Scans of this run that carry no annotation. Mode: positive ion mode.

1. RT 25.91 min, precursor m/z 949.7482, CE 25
# high
949.7471 305.2466 291.2309
# mid
641.5098 627.4918
# low
687.5949 669.5074 658.3815 647.3011 401.1265 393.3868 361.2699 348.2530 347.2587 329.2438 306.2502 292.2328 188.8941 175.9785 103.9562

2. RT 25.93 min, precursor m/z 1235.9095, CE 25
# high
1235.9059
# low
1233.8802 1129.9323 1035.7589 1003.2041 918.7921 832.2772 735.6750 622.8779 359.2203 329.2016 220.9994 110.9779

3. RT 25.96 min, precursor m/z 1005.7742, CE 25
# high
1005.7710 305.2464
# mid
683.5212
# low
987.2589 986.2653 361.2729 121.0275

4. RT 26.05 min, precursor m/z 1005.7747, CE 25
# high
1005.7714 305.2464
# mid
683.5212
# low
987.2723 986.2715 361.2724 121.0280

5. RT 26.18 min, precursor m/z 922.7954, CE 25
# high
813.8181 756.2304 506.0965 275.0655 238.8285 197.9869

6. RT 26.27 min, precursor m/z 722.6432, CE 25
# high
447.6139 364.6427 287.5861 203.4399 186.3602 170.6049 119.7485 111.3747 110.3901

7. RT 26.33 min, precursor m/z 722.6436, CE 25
# high
573.0094 564.0571 450.4456 356.9380 329.7584 286.3360 259.8152 164.8129 159.2068 110.0102

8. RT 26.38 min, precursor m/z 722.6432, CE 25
# high
722.6332
# low
540.9624 403.9381 250.9147 176.0526 169.9905 162.9463 143.0183 101.0689

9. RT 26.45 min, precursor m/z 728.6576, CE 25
# high
728.6618 683.6111 602.0266 524.9543 461.7821 430.4757 414.2380 103.9723

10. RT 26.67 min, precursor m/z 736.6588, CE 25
# high
736.6619
# mid
149.0955
# low
680.1597 491.9734 413.4379 405.9308 364.9383 264.9524 245.1006

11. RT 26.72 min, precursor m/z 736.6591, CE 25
# high
736.6675
# mid
575.1774 473.8627 448.8190 376.2527 222.8135 188.9767 149.0958 121.0805 101.1331

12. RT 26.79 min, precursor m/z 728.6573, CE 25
# high
566.4235 507.4979 363.4119 254.2592 230.9293 223.9413 190.9194 129.0083 110.8832

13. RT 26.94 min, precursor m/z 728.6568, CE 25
# high
560.4959 380.8727 351.2552 192.9744 185.1900 181.2124

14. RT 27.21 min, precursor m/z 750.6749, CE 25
# high
750.6768 631.9948 622.9458 611.5612 587.8868 492.7432 427.1236 417.9213 330.6517 210.9979 135.1647 129.8858

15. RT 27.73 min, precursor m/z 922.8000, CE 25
# high
895.6315 607.5876 405.6966 351.1568 349.1882 216.1785 215.1713

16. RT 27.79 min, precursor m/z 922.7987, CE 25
# high
503.4911 488.2459 481.4191 460.9836 330.9010 317.1630 316.2537 106.1177 102.1336

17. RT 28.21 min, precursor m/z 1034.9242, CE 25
# high
415.3205 153.0906 151.0746 149.1326 135.1165 135.0799 123.1168 121.1006 109.1004
# mid
503.0700 425.9352 365.0028 298.7650 210.7567 177.0918 165.9691

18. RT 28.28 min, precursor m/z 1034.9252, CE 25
# high
854.4499 708.2128 625.1103 526.1575 461.2348 435.0704 415.3188 206.9816 186.9094 166.8342 153.0907 139.1748 133.9414 126.8781 123.1174 121.9724 109.1004
# mid
288.2515

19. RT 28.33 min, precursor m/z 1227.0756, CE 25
# high
1129.8895 985.4778 378.0589 231.0311 185.2142 149.1316 137.1322 130.9964 121.1005 109.1003
# mid
864.6034 849.9775 699.7161 606.2950 527.6743 493.2190 338.2274 319.1421 302.6800 286.8571 136.0514 118.9947 106.0095

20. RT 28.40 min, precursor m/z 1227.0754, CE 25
# high
1217.2560 1129.9156 1106.6699 424.7963 313.8341 149.1328 109.1007
# mid
1218.1694 1212.0151 1180.0189 1164.5309 545.3475 289.1981

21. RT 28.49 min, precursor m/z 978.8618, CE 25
# high
978.8709 781.6864 755.2606 701.7590 610.1678 534.7721 457.9980 449.0650 228.9417 213.0518 209.2341 195.8902 184.9062

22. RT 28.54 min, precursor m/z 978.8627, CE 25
# high
871.5297 700.7198 434.9137 433.7189 382.0720 300.9939 292.9860 213.0539 152.8030 145.1412
# mid
592.1100 105.0558

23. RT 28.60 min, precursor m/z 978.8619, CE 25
# high
978.8732 907.2825 797.1793 682.9008 665.8006 632.7386 411.7426 408.6624 290.9438 275.9285 262.7862 200.0326 121.8936

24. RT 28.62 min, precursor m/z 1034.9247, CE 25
# high
265.2512 153.0912
# mid
636.7690 263.1994 233.0280 195.0311 129.9667 103.8630

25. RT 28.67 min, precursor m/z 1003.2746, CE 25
# high
985.2603
# mid
469.1633 409.1052 121.0278
# low
988.2390 986.2700 956.5809 886.3042 697.9651 587.5266 486.5646 427.1077 319.1290 289.0862 273.8073 225.0962 172.8521 108.8862 106.9675

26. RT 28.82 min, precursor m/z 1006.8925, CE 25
# high
987.2648
# mid
988.2766 409.1081 270.1610 198.8754 121.0278 109.1013
# low
909.3924 734.0566 503.9188 425.0310 414.6961 384.9645 226.9180 190.1165 162.1325 122.9912

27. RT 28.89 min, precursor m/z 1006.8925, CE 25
# high
987.2699
# mid
988.2702 121.0275
# low
530.8928 411.1197 343.8256 280.7785 191.8557 142.8176

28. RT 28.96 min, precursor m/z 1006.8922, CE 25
# high
987.2704
# mid
988.2767 791.0555 410.1110 121.0279
# low
761.3320 620.1118 590.5832 456.9055 384.1763 271.1100 211.1132

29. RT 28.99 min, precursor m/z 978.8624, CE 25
# high
401.3044 205.1215 189.1633 163.1472 153.0906 149.1314 135.1164 123.1167 109.1002
# mid
853.1254 667.9650 626.4324 489.7956 414.2503 397.8480 346.3342 330.0715 280.9951 213.0564 191.1068 138.8360 121.1002 107.0856

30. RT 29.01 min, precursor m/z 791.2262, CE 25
# high
791.2239 121.0278
# mid
789.2064 213.0543
# low
698.1876 697.1776 689.0223 674.8015 473.4930 420.7492 277.2487

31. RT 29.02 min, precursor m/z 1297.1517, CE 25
# high
1213.4076 1138.3809 1129.9086 1111.9077 1106.6769 816.5468 538.6144 536.1580 390.4580 361.3147 272.7692 163.1577 163.1499 156.9657 148.9435 111.1369

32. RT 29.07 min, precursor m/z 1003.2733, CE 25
# high
985.2596
# mid
469.1624 409.1053 121.0277
# low
1001.2961 993.2639 986.2605 865.2526 857.9981 682.5127 463.3796 427.1144 409.4866 387.9743 305.0113 231.0729 228.2141 223.2439 145.1019 140.1531 123.0037 113.9029 102.9191

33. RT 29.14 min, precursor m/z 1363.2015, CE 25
# high
1262.0796 1149.6442 1129.9413 556.8879 235.1747 163.1478 135.1162 121.1007 109.1006
# mid
976.0602 945.4291 887.3001 834.7092 639.9742 479.2865 455.4015 397.7784 294.1657 292.1481 285.9170 251.0852 159.1303 143.9671 139.9772

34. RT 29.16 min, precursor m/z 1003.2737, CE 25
# high
985.2605
# mid
409.1053 121.0278
# low
1003.2604 986.2782 906.0437 797.5851 700.8530 576.7366 488.0806 469.1619 426.3611 404.8726 364.4222 340.2320 256.1187 231.7882

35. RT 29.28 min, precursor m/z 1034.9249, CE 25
# high
191.1039 149.1311 123.1159
# mid
531.8809 467.9161 450.0060 412.9616 412.9288 326.7574 321.3927 151.0741 149.0988 135.1163 121.1008

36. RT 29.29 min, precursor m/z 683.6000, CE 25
# high
203.0733 143.0157
# mid
413.3085 161.0264 115.0209
# low
683.5974 628.7844 556.0947 536.0817 462.9917 414.3104 380.2438 309.8900 284.1031 265.1474 189.9273 182.0997 165.8714 127.9785 114.0151

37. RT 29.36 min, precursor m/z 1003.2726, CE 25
# high
985.2606
# mid
409.1062 121.0278
# low
986.2678 964.4190 761.4321 493.3381 482.0599 473.3605 469.1644 289.1001 257.1807 144.0801 100.8619

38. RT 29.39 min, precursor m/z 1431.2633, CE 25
# high
1129.9158 163.1482 149.1321 135.1168 123.1163 121.1008 109.1004
# mid
1274.0338 1186.5371 1169.7754 1106.6372 960.6207 674.5682 635.9432 489.1577 472.5685 335.6851 225.9610 225.2655 160.0443 159.1050 156.0311 155.8684 150.1907 133.1007 121.9803 120.0817 117.8923

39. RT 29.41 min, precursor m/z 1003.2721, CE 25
# high
985.2604
# mid
409.1057 121.0278
# low
986.2657 789.4114 469.1645 434.8877 424.3983 406.1407 399.3363 347.8416 289.0870 212.9029 166.9646 140.0670 133.0610

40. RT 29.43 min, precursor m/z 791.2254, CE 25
# high
791.2242 121.0277
# mid
789.2044 213.0536
# low
708.9515 697.1845 409.1127 346.1600 323.1996 197.0590

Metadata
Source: Hevea spruceana
Instrument: Thermo LTQ XL
Method: positive mode, reversed phase C18
Material: latex
Sample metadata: chromatography: Reversed phase; CERI L-column3 C18 Metal-Free column (100 x 2mm, 2µm); sample source: Latex; species: H. spruceana
Dataset: Comprehensive lipidomic analysis of six Hevea species and varieties related to latex biosynthesis
Repository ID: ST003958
